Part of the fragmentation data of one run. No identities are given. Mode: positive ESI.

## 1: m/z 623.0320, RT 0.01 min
540.004 -- 999
623.031 -- 881
477.985 -- 408
558.015 -- 314
393.964 -- 250
475.990 -- 222
455.983 -- 213
415.967 -- 156
413.971 -- 153
331.944 -- 131
351.951 -- 95
541.006 -- 86
289.932 -- 73
457.979 -- 67
290.917 -- 55
395.960 -- 50
353.947 -- 48
329.949 -- 47
287.935 -- 46
269.925 -- 46
373.956 -- 45
125.969 -- 42

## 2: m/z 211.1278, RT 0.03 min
154.054 -- 999
138.106 -- 949
70.035 -- 604
211.127 -- 508
98.034 -- 409
183.130 -- 398
114.067 -- 371
86.069 -- 293
155.135 -- 239
135.000 -- 213
123.001 -- 200
209.111 -- 148
153.046 -- 115
166.104 -- 100
110.037 -- 97
130.981 -- 88
127.063 -- 85
164.964 -- 85
116.990 -- 81
147.004 -- 81
92.993 -- 76
150.954 -- 66

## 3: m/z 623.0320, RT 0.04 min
540.004 -- 999
623.031 -- 829
477.985 -- 385
558.015 -- 324
393.964 -- 255
475.990 -- 245
455.982 -- 194
413.971 -- 153
415.966 -- 151
331.945 -- 134
351.951 -- 105
541.008 -- 97
289.932 -- 88
457.978 -- 68
395.959 -- 52
269.925 -- 51
333.940 -- 49
353.948 -- 48
287.936 -- 48
125.969 -- 45
373.956 -- 43
290.917 -- 43

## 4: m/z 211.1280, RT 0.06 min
70.036 -- 999
138.105 -- 939
154.053 -- 914
211.127 -- 565
114.066 -- 500
183.131 -- 244
98.034 -- 240
135.001 -- 218
86.069 -- 181
155.134 -- 174
153.045 -- 147
122.999 -- 143
72.017 -- 137
127.063 -- 132
126.056 -- 100
194.099 -- 86
166.105 -- 79
81.041 -- 75
130.978 -- 72
104.987 -- 70
112.005 -- 70
132.934 -- 67

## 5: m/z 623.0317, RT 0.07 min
540.004 -- 999
623.031 -- 829
477.985 -- 394
558.015 -- 322
393.964 -- 252
475.990 -- 227
455.983 -- 219
413.971 -- 154
415.967 -- 145
331.944 -- 127
351.951 -- 96
541.005 -- 93
289.932 -- 77
457.979 -- 66
353.947 -- 56
329.948 -- 50
269.925 -- 49
395.960 -- 49
373.957 -- 46
291.927 -- 44
287.936 -- 43
290.916 -- 43

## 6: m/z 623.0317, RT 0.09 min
540.004 -- 999
623.031 -- 835
477.985 -- 384
558.014 -- 344
393.964 -- 241
475.990 -- 230
455.983 -- 205
413.971 -- 175
415.967 -- 136
331.944 -- 130
351.952 -- 87
541.006 -- 86
289.932 -- 71
457.979 -- 63
269.924 -- 57
333.940 -- 51
395.960 -- 51
290.915 -- 50
353.947 -- 49
287.935 -- 47
373.958 -- 45
291.928 -- 42

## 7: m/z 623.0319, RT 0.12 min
540.004 -- 999
623.032 -- 801
477.986 -- 381
558.016 -- 335
393.964 -- 253
475.990 -- 230
455.983 -- 211
413.971 -- 156
415.966 -- 144
331.945 -- 136
351.952 -- 115
541.006 -- 91
289.932 -- 83
457.979 -- 72
269.923 -- 56
329.949 -- 52
373.957 -- 52
333.940 -- 48
353.947 -- 47
291.927 -- 46
395.960 -- 44
287.936 -- 43

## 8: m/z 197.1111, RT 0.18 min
154.053 -- 999
70.036 -- 724
124.088 -- 723
98.950 -- 495
169.113 -- 401
197.109 -- 381
132.934 -- 373
98.035 -- 350
150.950 -- 285
124.996 -- 282
153.045 -- 280
116.961 -- 240
72.051 -- 195
141.118 -- 160
100.051 -- 129
112.002 -- 123
155.954 -- 121
137.047 -- 110
114.921 -- 100
134.976 -- 84
72.908 -- 80
155.055 -- 79

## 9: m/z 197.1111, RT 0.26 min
154.053 -- 999
124.089 -- 562
150.948 -- 507
98.949 -- 493
132.936 -- 493
197.110 -- 324
98.034 -- 318
70.036 -- 300
124.995 -- 253
116.962 -- 238
72.908 -- 196
169.114 -- 165
153.045 -- 150
111.961 -- 148
155.008 -- 148
106.984 -- 147
100.050 -- 142
137.049 -- 117
92.996 -- 109
72.053 -- 103
70.929 -- 102
138.999 -- 101

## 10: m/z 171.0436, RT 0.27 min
134.038 -- 999
135.041 -- 150
152.049 -- 117
70.035 -- 103
123.045 -- 77
124.052 -- 74
98.035 -- 69
80.021 -- 42
77.009 -- 39
171.045 -- 36

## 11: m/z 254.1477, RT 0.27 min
195.095 -- 999
167.098 -- 474
125.046 -- 239
130.979 -- 195
197.111 -- 142
168.101 -- 112
98.949 -- 110
150.950 -- 108
177.014 -- 104
98.034 -- 102
194.110 -- 98
124.995 -- 91
70.035 -- 78
112.004 -- 76
155.009 -- 75
136.998 -- 71
148.991 -- 61
149.994 -- 52
116.958 -- 49
196.099 -- 49
106.983 -- 49
132.935 -- 45

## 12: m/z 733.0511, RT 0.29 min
622.028 -- 999
377.008 -- 543
130.979 -- 450
644.010 -- 422
148.991 -- 348
623.032 -- 167
167.003 -- 162
386.014 -- 125
602.024 -- 124
645.020 -- 58
641.002 -- 58
397.022 -- 55
115.012 -- 50
697.993 -- 36
223.033 -- 33
624.030 -- 24
112.966 -- 21
378.008 -- 21

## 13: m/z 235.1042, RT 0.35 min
110.047 -- 999
235.104 -- 410
98.949 -- 200
164.965 -- 137
150.947 -- 108
82.025 -- 94
83.032 -- 93
132.936 -- 90
93.017 -- 84
207.107 -- 83
147.001 -- 79
130.979 -- 76
70.036 -- 68
217.091 -- 61
121.013 -- 52
162.082 -- 52
116.962 -- 51
166.042 -- 51
218.076 -- 47
102.972 -- 44
142.936 -- 42
107.026 -- 40

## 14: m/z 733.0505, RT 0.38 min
622.028 -- 999
644.010 -- 575
377.008 -- 558
130.979 -- 438
148.991 -- 274
167.002 -- 179
623.032 -- 154
386.014 -- 141
602.024 -- 94
115.011 -- 67
397.020 -- 66
645.015 -- 61
641.001 -- 53
376.706 -- 33
677.978 -- 32
624.042 -- 29
697.997 -- 25
641.511 -- 25
149.993 -- 21

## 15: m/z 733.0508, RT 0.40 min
622.030 -- 999
644.010 -- 643
377.009 -- 531
130.979 -- 431
148.991 -- 318
386.012 -- 155
623.033 -- 131
602.020 -- 113
167.002 -- 98
115.013 -- 72
640.997 -- 62
645.007 -- 54
397.024 -- 54
223.033 -- 43
697.993 -- 42
376.680 -- 24
677.984 -- 22
624.033 -- 21
379.003 -- 21

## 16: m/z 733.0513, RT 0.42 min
622.030 -- 999
377.008 -- 614
644.010 -- 598
130.979 -- 423
148.991 -- 329
386.012 -- 169
167.003 -- 124
602.027 -- 117
623.032 -- 115
645.017 -- 72
397.022 -- 53
115.012 -- 45
376.702 -- 37
641.001 -- 31
697.998 -- 30
624.037 -- 28
223.033 -- 27
677.988 -- 24
112.967 -- 23
603.021 -- 21

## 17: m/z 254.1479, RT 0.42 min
195.095 -- 999
167.098 -- 340
125.048 -- 194
98.034 -- 114
196.098 -- 88
254.147 -- 80
130.979 -- 55
194.113 -- 54
148.992 -- 49
92.994 -- 44
177.016 -- 42
154.055 -- 38
167.003 -- 38
197.110 -- 35
124.998 -- 35
166.116 -- 33
70.035 -- 32
106.981 -- 25
168.102 -- 25
132.934 -- 24
104.083 -- 24
174.969 -- 21

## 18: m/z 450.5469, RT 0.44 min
130.979 -- 999
223.034 -- 673
205.023 -- 618
148.992 -- 573
187.009 -- 423
167.003 -- 338
191.006 -- 117
112.967 -- 114
188.014 -- 102
206.024 -- 92
241.008 -- 90
331.945 -- 87
149.995 -- 82

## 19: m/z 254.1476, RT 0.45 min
195.095 -- 999
167.099 -- 372
125.048 -- 179
98.034 -- 98
130.979 -- 84
196.098 -- 77
254.147 -- 70
194.111 -- 65
70.035 -- 51
148.992 -- 47
197.110 -- 46
155.009 -- 44
150.947 -- 37
132.935 -- 36
92.993 -- 32
124.994 -- 32
159.006 -- 31
169.113 -- 29
152.986 -- 27
177.017 -- 23
112.005 -- 22
106.981 -- 21

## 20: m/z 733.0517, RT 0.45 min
622.029 -- 999
377.009 -- 587
644.010 -- 529
130.979 -- 334
148.992 -- 241
386.012 -- 173
623.029 -- 167
167.003 -- 165
602.020 -- 97
397.022 -- 88
645.017 -- 53
223.032 -- 43
624.035 -- 41
697.988 -- 32
115.012 -- 30
641.001 -- 26
677.981 -- 23
378.011 -- 23

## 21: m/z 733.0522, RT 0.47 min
622.028 -- 999
644.010 -- 535
377.009 -- 503
130.979 -- 423
148.990 -- 297
167.003 -- 166
623.035 -- 161
386.015 -- 127
602.023 -- 93
397.020 -- 76
115.012 -- 72
645.016 -- 55
641.002 -- 42
223.034 -- 33
112.967 -- 31
697.987 -- 26
624.033 -- 24
677.988 -- 21
679.989 -- 20

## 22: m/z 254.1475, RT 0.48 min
195.095 -- 999
167.097 -- 401
125.048 -- 281
197.111 -- 244
136.996 -- 156
196.099 -- 146
132.936 -- 130
155.009 -- 125
148.991 -- 124
177.015 -- 118
98.035 -- 110
254.147 -- 104
130.979 -- 102
92.995 -- 91
124.995 -- 86
194.110 -- 79
131.983 -- 72
150.948 -- 72
154.056 -- 70
152.985 -- 67
122.075 -- 61
132.986 -- 56

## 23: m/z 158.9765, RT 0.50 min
92.994 -- 999
98.949 -- 429
83.988 -- 298
130.978 -- 265
112.967 -- 205
112.003 -- 192
82.953 -- 176
116.961 -- 140
148.991 -- 130
74.981 -- 99
130.043 -- 98
134.975 -- 74
71.923 -- 71
121.012 -- 70
98.995 -- 58
93.993 -- 58
65.975 -- 49

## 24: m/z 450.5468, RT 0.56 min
130.979 -- 999
205.023 -- 737
148.992 -- 627
187.008 -- 574
223.033 -- 536
167.003 -- 510
112.967 -- 158
191.002 -- 145
98.951 -- 140
209.014 -- 140
415.968 -- 102

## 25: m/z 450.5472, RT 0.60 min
187.011 -- 999
130.980 -- 994
205.022 -- 931
148.990 -- 767
223.034 -- 652
167.002 -- 382
98.952 -- 260
112.967 -- 174
131.984 -- 167
209.014 -- 167
302.989 -- 164
150.984 -- 141
241.004 -- 120
206.026 -- 115

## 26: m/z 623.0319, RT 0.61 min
540.004 -- 999
623.031 -- 805
477.985 -- 392
558.015 -- 359
475.990 -- 263
393.964 -- 262
455.983 -- 200
413.971 -- 160
415.966 -- 144
331.944 -- 142
351.952 -- 101
289.932 -- 86
541.007 -- 85
457.979 -- 74
269.925 -- 53
353.948 -- 51
395.959 -- 50
290.915 -- 50
291.928 -- 48
333.940 -- 47
287.937 -- 46
373.956 -- 45

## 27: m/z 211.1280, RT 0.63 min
154.053 -- 999
138.106 -- 825
211.128 -- 661
70.036 -- 616
98.034 -- 411
114.067 -- 290
183.131 -- 259
153.046 -- 201
123.000 -- 184
155.134 -- 171
86.070 -- 116
104.987 -- 102
110.035 -- 87
72.017 -- 84
122.058 -- 71
137.021 -- 69
135.003 -- 66
116.988 -- 63
150.949 -- 60
167.134 -- 59
194.100 -- 59
148.989 -- 58

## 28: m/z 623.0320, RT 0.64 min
540.004 -- 999
623.031 -- 805
477.986 -- 414
558.015 -- 329
393.964 -- 265
475.989 -- 244
455.983 -- 228
413.971 -- 159
415.966 -- 150
331.944 -- 131
351.951 -- 105
541.006 -- 90
289.931 -- 77
457.978 -- 67
353.947 -- 56
290.916 -- 54
269.924 -- 52
373.957 -- 49
291.927 -- 48
395.960 -- 47
287.935 -- 45
333.940 -- 44

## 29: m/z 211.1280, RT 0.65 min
154.053 -- 999
211.127 -- 715
70.035 -- 548
138.106 -- 522
114.068 -- 332
183.131 -- 282
98.034 -- 236
153.045 -- 196
123.000 -- 193
86.072 -- 139
135.000 -- 138
155.134 -- 134
194.101 -- 134
166.104 -- 122
72.016 -- 88
104.987 -- 88
110.036 -- 71
149.017 -- 70
130.980 -- 67
139.111 -- 65
137.051 -- 62
98.989 -- 61

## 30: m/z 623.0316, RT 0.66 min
540.003 -- 999
623.031 -- 815
477.985 -- 362
558.014 -- 327
393.964 -- 240
475.989 -- 237
455.983 -- 215
413.971 -- 159
415.966 -- 142
331.945 -- 132
351.951 -- 95
541.006 -- 89
289.931 -- 75
457.978 -- 68
353.947 -- 52
329.949 -- 50
395.960 -- 49
269.925 -- 48
290.916 -- 45
373.956 -- 45
287.936 -- 44
311.938 -- 43

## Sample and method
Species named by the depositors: Skin microbe isolates
Mass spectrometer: impact HD
Setting: human skin isolate
Extract: SPE HLB, 100% MeOH elution
Medium: TSB
Material: culture extract of skin isolate
Title: Human Skin Microbiome Isolates
